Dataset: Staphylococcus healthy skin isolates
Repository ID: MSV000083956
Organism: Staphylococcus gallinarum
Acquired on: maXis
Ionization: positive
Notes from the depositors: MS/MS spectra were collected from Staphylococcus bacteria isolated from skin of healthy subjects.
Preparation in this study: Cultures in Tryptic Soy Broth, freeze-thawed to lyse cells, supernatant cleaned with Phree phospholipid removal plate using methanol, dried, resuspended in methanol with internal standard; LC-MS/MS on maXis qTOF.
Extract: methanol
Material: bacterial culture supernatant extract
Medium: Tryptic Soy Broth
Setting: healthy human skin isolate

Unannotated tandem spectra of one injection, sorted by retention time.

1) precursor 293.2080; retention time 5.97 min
293.206(1000)  291.193(110)
291.156(60)  279.056(110)
211.148(79)  161.089(55)
159.080(58)  155.074(49)
122.104(53)  83.084(81)

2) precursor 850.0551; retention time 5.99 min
850.047(438)  808.993(193)
808.002(1000)  807.863(161)
676.008(135)  675.964(135)
655.974(206)  563.991(148)
431.951(148)  245.940(182)

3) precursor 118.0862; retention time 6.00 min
118.086(1000)  101.025(55)

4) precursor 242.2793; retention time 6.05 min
242.281(1000)  225.130(32)
202.845(44)  164.928(26)
157.164(20)  153.023(30)

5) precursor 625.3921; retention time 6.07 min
625.393(1000)  623.037(323)
622.034(372)  540.010(136)
513.256(104)  474.062(85)
289.888(94)  276.933(91)
211.023(94)  191.043(98)

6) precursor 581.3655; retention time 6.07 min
581.363(1000)  509.240(123)
437.197(64)  372.149(67)
316.815(59)  311.169(61)
308.198(55)  295.220(67)
274.925(61)  255.946(68)

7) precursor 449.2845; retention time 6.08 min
449.281(1000)  447.083(66)
420.497(51)  352.321(60)
339.265(55)  286.825(51)
267.104(47)  265.028(71)
211.032(62)  155.065(62)

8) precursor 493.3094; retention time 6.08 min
493.312(1000)  455.342(52)
422.222(83)  421.225(52)
382.198(56)  372.157(63)
317.208(55)  232.090(63)
223.021(64)  205.060(52)

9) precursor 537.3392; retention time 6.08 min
537.343(1000)  497.054(180)
343.063(136)  298.242(111)
294.182(175)  278.124(111)
271.151(161)  236.130(224)
186.004(139)  147.070(108)

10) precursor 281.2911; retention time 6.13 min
281.290(1000)  184.098(32)
181.178(62)  180.093(62)
166.185(28)

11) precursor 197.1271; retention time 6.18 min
197.125(1000)  178.094(61)
170.137(54)  169.140(110)
153.136(52)  141.128(62)

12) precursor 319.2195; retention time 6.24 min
319.220(1000)  283.268(108)
262.124(156)

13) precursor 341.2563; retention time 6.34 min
341.260(1000)  313.214(41)
286.199(89)  285.197(181)
283.173(50)  267.154(49)
242.166(41)  242.132(43)
230.140(76)  229.136(50)

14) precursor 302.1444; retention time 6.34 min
284.081(351)  283.260(437)
283.196(391)  266.246(397)
265.252(1000)  247.252(695)
199.170(285)  153.129(298)
125.136(444)  97.068(477)

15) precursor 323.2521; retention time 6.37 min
323.257(1000)  321.249(230)
317.063(147)  300.051(109)
275.157(121)  265.241(162)
264.195(121)  165.117(168)

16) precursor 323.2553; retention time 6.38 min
323.251(1000)  283.253(109)
277.248(97)  240.187(122)
233.139(137)

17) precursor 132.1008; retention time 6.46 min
132.102(1000)  86.095(503)

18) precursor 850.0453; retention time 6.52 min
850.039(326)  809.008(281)
808.012(1000)  807.882(159)
676.010(179)  675.965(291)
431.948(167)  236.958(187)
222.873(149)  216.944(132)

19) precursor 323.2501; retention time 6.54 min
323.252(1000)  321.384(37)
321.292(118)  321.236(955)
321.018(110)  290.196(101)
267.221(41)  265.248(123)
205.194(77)  125.100(135)

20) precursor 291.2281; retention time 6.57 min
291.226(1000)  249.153(130)
217.046(89)  165.096(115)

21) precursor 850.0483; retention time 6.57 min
850.046(752)  809.016(245)
808.000(1000)  442.013(181)
380.865(148)  374.230(156)
349.212(151)  336.788(138)
299.922(186)  228.910(143)

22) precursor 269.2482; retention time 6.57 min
269.250(1000)  252.235(113)
191.183(145)  95.085(52)

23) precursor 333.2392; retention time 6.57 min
333.240(1000)  321.780(115)
314.196(89)  282.097(89)
275.119(57)  261.111(81)
237.216(61)  233.124(65)
91.058(106)

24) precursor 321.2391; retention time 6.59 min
321.235(1000)  319.239(28)
319.151(102)  247.250(57)
241.057(62)  163.112(68)
135.067(72)

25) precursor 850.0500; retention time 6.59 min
850.048(398)  809.010(303)
808.004(1000)  563.956(91)
412.924(91)  360.929(88)
328.887(106)  318.933(102)
299.921(102)  262.103(89)

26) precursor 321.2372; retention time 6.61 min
321.234(1000)  319.231(115)
319.162(107)  293.162(89)
249.175(89)  232.083(126)
146.923(94)

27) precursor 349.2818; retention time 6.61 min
349.285(1000)  331.271(336)
331.200(102)  315.205(72)
303.280(260)  301.914(115)

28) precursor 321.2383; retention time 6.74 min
321.237(1000)  319.255(105)
298.882(83)  287.080(85)
263.182(107)  235.100(90)
219.165(102)  181.053(85)
145.074(182)

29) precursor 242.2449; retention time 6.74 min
242.244(1000)  114.094(66)
112.105(72)

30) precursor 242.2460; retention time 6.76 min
242.247(1000)  102.091(125)
